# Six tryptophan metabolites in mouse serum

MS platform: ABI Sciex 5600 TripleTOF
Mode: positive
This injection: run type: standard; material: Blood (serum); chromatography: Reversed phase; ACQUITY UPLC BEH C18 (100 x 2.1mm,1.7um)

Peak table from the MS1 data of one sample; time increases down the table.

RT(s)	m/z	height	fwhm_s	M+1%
50	108.9620	7.4e1	29	-
50	137.0579	5.6e1	26	-
52	125.9855	9.4e2	10	-
52	214.9160	6.1e2	17	-
52	56.9649	5.3e2	10	-
52	61.0074	5.0e2	12	-
52	171.9944	2.7e2	10	-
52	161.0117	2.5e2	12	-
52	182.9847	2.3e2	31	-
52	219.8979	2.3e2	12	-
52	230.8891	2.2e2	14	-
52	67.0216	2.2e2	29	-
52	193.9230	2.1e2	36	-
52	234.0958	2.0e2	14	-
52	276.8941	2.0e2	14	-
52	186.9820	1.8e2	19	-
52	82.0144	1.8e2	12	-
52	298.8512	1.6e2	17	-
52	201.8862	1.5e2	14	-
52	371.3171	1.4e2	29	-
52	54.4971	1.4e2	14	-
52	286.8344	1.2e2	24	-
52	177.9483	1.2e2	14	-
52	85.9412	1.0e2	26	-
52	73.5328	7.8e1	21	-
52	94.9655	7.7e1	24	-
55	55.0100	2.7e2	38	-
55	151.0356	9.0e1	17	-
55	241.0679	5.3e1	21	-
57	429.2440	1.4e2	19	-
57	83.9967	7.9e1	24	-
60	122.9634	3.2e2	29	-
60	60.0809	1.6e2	12	-
60	187.9241	1.3e2	33	-
60	69.0090	1.2e2	24	-
60	181.0848	8.6e1	12	-
60	115.9636	8.4e1	12	-
60	91.0140	6.5e1	17	-
62	236.9388	4.8e2	10	-
62	357.1891	3.5e2	12	-
62	489.3028	3.2e2	12	-
62	227.0888	2.9e2	12	-
62	286.9215	2.9e2	19	-
62	68.9933	2.1e2	14	-
62	80.0494	2.0e2	17	-
62	126.9678	1.9e2	26	-
62	101.0598	1.8e2	10	-
62	245.0796	1.4e2	21	-
62	178.1230	1.3e2	24	-
62	176.9842	9.7e1	19	-
62	81.9367	9.5e1	21	-
62	98.9833	7.8e1	12	-
62	62.0239	6.6e1	24	-
62	164.9217	6.3e1	21	-
64	365.1048	6.2e2	10	-
64	431.2637	4.1e2	10	-
64	190.9325	3.6e2	12	-
64	313.1553	3.4e2	14	-
64	359.2051	3.3e2	21	-
64	182.9613	3.0e2	31	-
64	367.2694	2.0e2	74	-
64	327.1787	1.9e2	31	-
64	301.1407	1.5e2	12	-
64	155.9702	1.5e2	17	-
64	312.8331	1.3e2	21	-
64	82.9966	1.3e2	31	-
64	343.8351	7.1e1	17	-
64	445.1207	6.1e1	14	-
69	55.0064	2.6e2	19	-
69	124.9639	2.0e2	17	-
69	314.8280	6.3e1	24	-
69	139.9858	6.1e1	10	-
71	172.9565	1.5e2	33	-
71	172.9768	1.1e2	19	-
71	155.0679	9.5e1	12	-
71	138.9703	9.4e1	67	-
71	336.1285	9.1e1	48	-
74	393.2948	2.6e2	14	-
74	271.1157	1.5e2	17	-
74	341.0956	1.2e2	71	-
74	332.2148	1.1e2	21	-
76	97.9944	9.7e2	17	-
76	157.0351	4.7e2	17	-
76	305.9346	4.3e2	17	-
76	149.9426	2.3e2	24	-
76	213.9619	2.0e2	14	-
76	138.0178	1.0e2	14	-
79	245.9670	1.3e3	17	10
79	144.9876	1.3e3	17	-
79	129.0129	1.2e3	17	-
79	167.9533	7.3e2	21	-
79	150.9506	5.6e2	17	-
79	105.9804	5.6e2	17	-
79	134.9553	5.2e2	24	-
79	145.9867	4.4e2	17	-
79	227.0073	3.9e2	21	-
79	275.9591	3.5e2	19	-
79	292.9958	2.8e2	17	-
79	260.9558	2.4e2	19	-
79	90.0054	2.0e2	17	-
